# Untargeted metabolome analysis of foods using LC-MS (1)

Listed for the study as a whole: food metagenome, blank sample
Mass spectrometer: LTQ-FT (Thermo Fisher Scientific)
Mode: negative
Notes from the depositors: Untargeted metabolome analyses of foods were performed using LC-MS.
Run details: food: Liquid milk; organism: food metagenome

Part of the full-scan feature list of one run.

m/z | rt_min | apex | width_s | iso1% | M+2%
641.368 | 102.39 | 3.5e3 | 44 | 30 | -
552.403 | 102.39 | 3.2e3 | 33 | - | -
424.930 | 102.39 | 2.5e3 | 19 | - | -
701.549 | 102.39 | 2.5e3 | 16 | - | -
394.578 | 102.39 | 2.2e3 | 19 | - | -
301.264 | 102.39 | 1.8e3 | 16 | - | -
424.936 | 102.43 | 2.5e3 | 16 | - | -
796.462 | 102.43 | 2.2e3 | 187 | - | -
394.584 | 102.43 | 2.1e3 | 11 | - | -
1104.789 | 102.43 | 1.9e3 | 25 | - | -
269.211 | 102.48 | 4.0e3 | 27 | 20 | -
657.505 | 102.48 | 2.6e3 | 44 | 40 | -
797.115 | 102.48 | 2.3e3 | 11 | - | -
1099.252 | 102.48 | 1.9e3 | 33 | 100 | 92
479.318 | 102.52 | 1.2e4 | 38 | 28 | -
675.515 | 102.52 | 8.0e3 | 46 | 33 | -
407.280 | 102.52 | 5.8e3 | 186 | - | -
383.218 | 102.52 | 2.6e3 | 35 | - | -
325.255 | 102.52 | 2.3e3 | 74 | - | -
625.516 | 102.52 | 2.2e3 | 38 | - | -
689.495 | 102.52 | 2.1e3 | 55 | - | -
460.352 | 102.52 | 1.9e3 | 33 | - | -
399.249 | 102.57 | 9.1e3 | 189 | 25 | -
613.798 | 102.57 | 5.0e3 | 19 | - | -
690.526 | 102.57 | 4.8e3 | 53 | - | -
367.244 | 102.57 | 4.6e3 | 33 | 22 | -
552.421 | 102.57 | 3.1e3 | 22 | - | -
424.942 | 102.57 | 3.0e3 | 19 | - | -
394.590 | 102.57 | 2.8e3 | 19 | - | -
430.244 | 102.57 | 2.7e3 | 11 | - | -
639.495 | 102.57 | 2.7e3 | 27 | 45 | -
441.277 | 102.57 | 2.0e3 | 211 | - | -
661.536 | 102.62 | 2.3e4 | 33 | 31 | 7
446.239 | 102.62 | 5.1e3 | 33 | - | -
941.824 | 102.62 | 4.1e3 | 35 | 58 | 27
693.526 | 102.62 | 2.5e3 | 35 | 48 | -
767.488 | 102.62 | 2.2e3 | 35 | 42 | -
837.601 | 102.62 | 1.8e3 | 33 | - | -
454.270 | 102.66 | 1.1e4 | 11 | - | -
561.245 | 102.66 | 1.0e4 | 16 | 28 | -
